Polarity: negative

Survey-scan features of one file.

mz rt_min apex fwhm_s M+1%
588.560 18.04 5.7e1 6 -
508.600 18.04 5.6e1 11 -
512.595 18.04 5.2e1 10 -
511.601 18.04 4.9e1 16 -
744.438 18.04 4.8e1 6 -
455.667 18.04 4.5e1 11 -
747.474 18.04 4.0e1 5 -
441.663 18.04 3.9e1 17 -
545.584 18.04 3.9e1 11 -
776.427 18.04 3.7e1 7 -
735.440 18.04 3.6e1 11 -
302.775 18.06 1.6e2 27 -
451.666 18.06 9.4e1 10 -
301.777 18.06 8.9e1 23 -
446.667 18.06 8.9e1 11 -
590.554 18.06 7.3e1 5 -
518.588 18.06 6.4e1 9 -
517.589 18.06 6.2e1 15 -
404.696 18.06 5.9e1 18 -
550.581 18.06 5.8e1 7 -
442.661 18.06 4.9e1 18 -
579.557 18.06 4.6e1 14 -
549.589 18.06 4.0e1 11 -
306.774 18.08 1.6e2 14 -
594.552 18.08 7.9e1 10 -
591.551 18.08 7.3e1 11 -
299.776 18.08 6.4e1 33 -
507.599 18.08 6.1e1 11 -
402.699 18.08 6.0e1 18 -
513.593 18.08 5.9e1 9 -
659.496 18.08 5.7e1 11 -
661.483 18.08 5.5e1 10 -
502.587 18.08 4.5e1 9 -
581.560 18.08 3.6e1 10 -
593.554 18.09 8.8e1 8 -
447.666 18.09 8.2e1 17 -
595.548 18.09 8.0e1 14 -
697.465 18.09 4.1e1 9 -
592.551 18.11 8.4e1 16 -
454.665 18.11 5.9e1 10 -
586.551 18.11 4.6e1 18 -
296.781 18.11 4.3e1 15 -
403.701 18.11 4.2e1 13 -
452.670 18.13 8.5e1 12 -
298.778 18.13 4.9e1 21 -
405.700 18.13 4.9e1 16 -
660.489 18.13 4.7e1 7 -
657.483 18.13 4.6e1 14 -
548.585 18.13 4.4e1 9 -
364.708 18.14 7.1e1 8 -
300.776 18.16 9.1e1 23 -
366.715 18.16 5.7e1 27 -
504.601 18.18 3.9e1 17 -
357.711 18.18 3.7e1 11 -
448.662 18.20 7.4e1 12 -
435.660 18.20 3.8e1 16 -
742.465 18.20 3.6e1 5 -
361.709 18.23 6.3e1 16 -
568.626 18.25 3.8e1 10 -
451.666 18.26 5.3e1 7 -
302.776 18.40 1.0e2 54 -
250.933 18.40 5.4e1 39 -
447.667 18.43 4.2e1 11 -
392.811 18.43 3.8e1 11 -
364.714 18.48 5.3e1 14 -
361.705 18.50 4.9e1 36 -
366.708 18.50 4.0e1 8 -
358.711 18.52 3.9e1 14 -
246.928 18.54 5.7e1 42 -
595.553 18.57 3.7e1 17 -
300.781 18.59 5.6e1 20 -
299.781 18.64 4.2e1 5 -
298.783 18.64 3.7e1 11 -
250.934 18.72 5.4e1 23 -
450.653 18.72 3.7e1 10 -
301.782 18.74 5.2e1 8 -
362.707 18.74 4.3e1 13 -
363.704 18.81 4.1e1 19 -
362.713 18.81 4.0e1 7 -
248.927 18.82 5.6e1 7 -
299.779 18.82 4.6e1 15 -
310.777 18.86 4.5e1 12 -
364.715 18.88 3.7e1 9 -
303.778 18.89 5.5e1 20 -
301.779 18.89 4.7e1 27 -
248.931 18.94 6.9e1 18 -
300.780 18.96 5.3e1 14 -
310.770 18.99 3.9e1 5 -
359.709 19.01 4.2e1 11 -
360.714 19.03 4.2e1 18 -
362.705 19.06 3.8e1 18 -
361.712 19.10 3.9e1 10 -
310.774 19.11 3.7e1 6 -
304.774 19.15 8.2e1 13 -
392.817 19.16 3.7e1 8 -
364.710 19.22 3.7e1 20 -
302.775 19.25 7.2e1 8 -
361.711 19.28 3.9e1 5 -
362.714 19.32 4.6e1 20 -
300.778 19.37 5.1e1 16 -
